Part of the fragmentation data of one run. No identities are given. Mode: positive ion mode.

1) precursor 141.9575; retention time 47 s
       m/z     I(rel)
=====================
   83.0242        876
   97.9677        807
   97.9913        794
  107.0855        547
  121.9978        999
  123.0804        533
  125.0533        753
  125.0999        547
  128.9850        753
  140.0259        684
  141.9594        711

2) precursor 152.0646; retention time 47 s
       m/z     I(rel)
=====================
   76.0758        396
  111.0192        553
  118.0322        462
  120.0253        644
  122.9834        627
  123.0473        380
  128.0194        371
  132.0646        479
  135.0788        198
  135.1072        561
  137.0311        429
  140.0282        281
  141.0250        446
  141.0605        330
  146.0285        421
  150.0531        487
  152.0655        999

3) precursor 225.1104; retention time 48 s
       m/z     I(rel)
=====================
   82.0237        113
   97.9676        125
  125.0576        102
  127.0528         70
  131.0748         86
  132.0370         79
  141.9636         93
  142.9625        164
  147.0197         95
  150.0358        109
  151.1433         79
  158.8795         93
  159.9656        181
  160.0239         77
  161.0997         99
  162.0017         92
  165.0522        109
  166.0870        148
  169.0138         63
  170.1139         81
  174.8654         62
  181.0413         62
  183.0878        116
  183.9981         55
  185.0355         92
  187.0224        120
  188.1278        100
  189.1325         69
  201.9681        107
  205.0307         93
  206.1309         74
  206.1509         55
  214.0659        183
  214.0906        109
  216.1093        137
  225.1107        999

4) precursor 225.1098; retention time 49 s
       m/z     I(rel)
=====================
   97.9735        173
  114.0153        181
  123.0516        192
  123.1134        219
  124.0570        165
  141.9566        230
  142.0252        238
  143.9935        169
  150.0675        258
  160.1323         85
  160.1726        104
  163.0535        230
  177.9095        177
  182.9883        131
  183.1201        173
  184.1492        165
  187.0224        169
  188.1248        327
  200.9777        346
  208.1450        219
  210.1402        181
  214.0690        230
  219.7603        188
  223.0999        223
  225.1096        999

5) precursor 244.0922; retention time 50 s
       m/z     I(rel)
=====================
   93.0682        491
   95.0811        336
  110.0994        370
  123.1156        405
  132.1010        594
  138.0684        706
  158.0237        525
  167.1119        310
  172.9962        112
  179.0647        370
  183.1040        379
  189.1270        422
  202.0528        344
  203.0402        491
  203.9760        258
  216.1534        146
  219.8516        112
  221.1120        482
  224.8880        405
  225.1176        568
  228.1131        431
  228.2242        301
  239.0743        603
  244.0932        999

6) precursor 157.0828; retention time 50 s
       m/z     I(rel)
=====================
   83.0513        203
   94.0334        251
  106.9908        159
  112.0860        211
  123.1222        107
  125.0509         60
  135.9487        279
  139.0676        151
  147.0269        195
  150.9919        151
  157.0819        999

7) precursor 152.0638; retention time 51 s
       m/z     I(rel)
=====================
   79.0552        714
   89.0620        619
  105.0299        202
  106.9948        476
  109.0318        797
  111.0545        666
  114.0407        654
  122.0326        345
  123.0074        999
  123.0481        725
  124.0170        987
  126.0866        500
  128.0000        428
  135.0739        761
  135.0994        571
  141.0531        678
  152.0612        856

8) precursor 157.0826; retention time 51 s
       m/z     I(rel)
=====================
   82.0740         49
   87.0474        180
   91.0559         46
   95.0829        174
   95.9767         93
   97.0645        194
   98.0580        133
  106.9927        214
  111.9719        171
  112.0855        174
  113.0198        185
  123.0757        182
  133.0347        168
  133.0645        168
  141.0885        182
  143.0075         84
  144.0626        168
  148.9153        159
  157.0831        999

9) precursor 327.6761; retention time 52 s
       m/z     I(rel)
=====================
  102.0585         81
  103.0792         88
  111.0797         76
  133.0851         76
  157.0704         58
  157.0954         77
  160.0341         69
  162.0927         96
  165.0852         68
  166.1008         80
  170.1163         62
  172.9332         64
  178.0419         64
  187.7978         60
  188.1209         82
  189.1268        164
  197.0654         67
  200.1385         59
  213.0757         72
  216.0948         83
  225.1121        999
  226.0683         65
  226.1183         62
  227.1171         73
  232.0690         63
  246.1271         88
  249.1458         73
  261.0513         78
  262.1001         67
  266.1313         67
  267.2610         63
  273.1164         71
  279.0784         83
  292.1176         59
  310.1275         56
  311.1432         72

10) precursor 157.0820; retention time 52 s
       m/z     I(rel)
=====================
  110.0450        198
  110.0700        168
  111.0839        240
  112.0876        217
  114.0895        111
  132.9567        122
  133.0553        198
  140.0867        309
  145.0736        233
  152.8121        240
  155.0861        210
  157.0826        999

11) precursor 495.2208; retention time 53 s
       m/z     I(rel)
=====================
  105.0605        341
  188.0730        291
  206.0336        236
  206.1392        246
  214.0773        497
  215.0615        216
  225.1024        407
  228.1176        502
  232.0780        211
  244.0919        477
  245.0928        477
  262.0969        622
  263.0866        381
  264.1212        206
  272.0661        578
  286.1295        251
  289.1030        261
  289.1469        236
  290.0896        999
  291.0966        216
  291.1111        306
  291.1351        336
  308.1048        261
  319.1396        221
  323.0615        251
  338.0999        276
  374.1499        482
  374.1789        286
  412.0956        281
  428.1404        236
  432.1023        256
  432.1850        301
  449.2089        728
  450.2265        482
  452.2154        336
  495.2242        236

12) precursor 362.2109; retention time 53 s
       m/z     I(rel)
=====================
  102.0947        130
  152.9669        300
  157.0851        357
  158.0836         85
  163.0850        268
  164.0804        313
  174.9836         73
  175.0125         45
  177.0327        280
  201.1128        134
  212.2112         61
  214.0860        162
  215.1461        219
  216.0568        260
  228.0498        219
  228.1190        999
  228.1759        122
  230.0414        146
  235.0706        191
  242.9006         81
  244.0731        244
  273.0573        244
  277.0497        122
  288.9678        146
  289.0725        203
  290.1009        317
  305.0510        150
  306.3752         69
  313.0607        175
  316.1034         53
  331.2738         57
  335.0837        175
  335.1529        187
  337.0407        162
  339.9849        158
  360.1341        219

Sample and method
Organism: Homo sapiens
Acquired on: maXis
Clinical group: healthy
Extract: ethanol-water (1:1)
Material: skin swab, palm
Method: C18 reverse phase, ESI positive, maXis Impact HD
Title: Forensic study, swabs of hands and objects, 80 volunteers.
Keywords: Forensic, Objects, Human habitat, Hands, Skin, Swab
Repository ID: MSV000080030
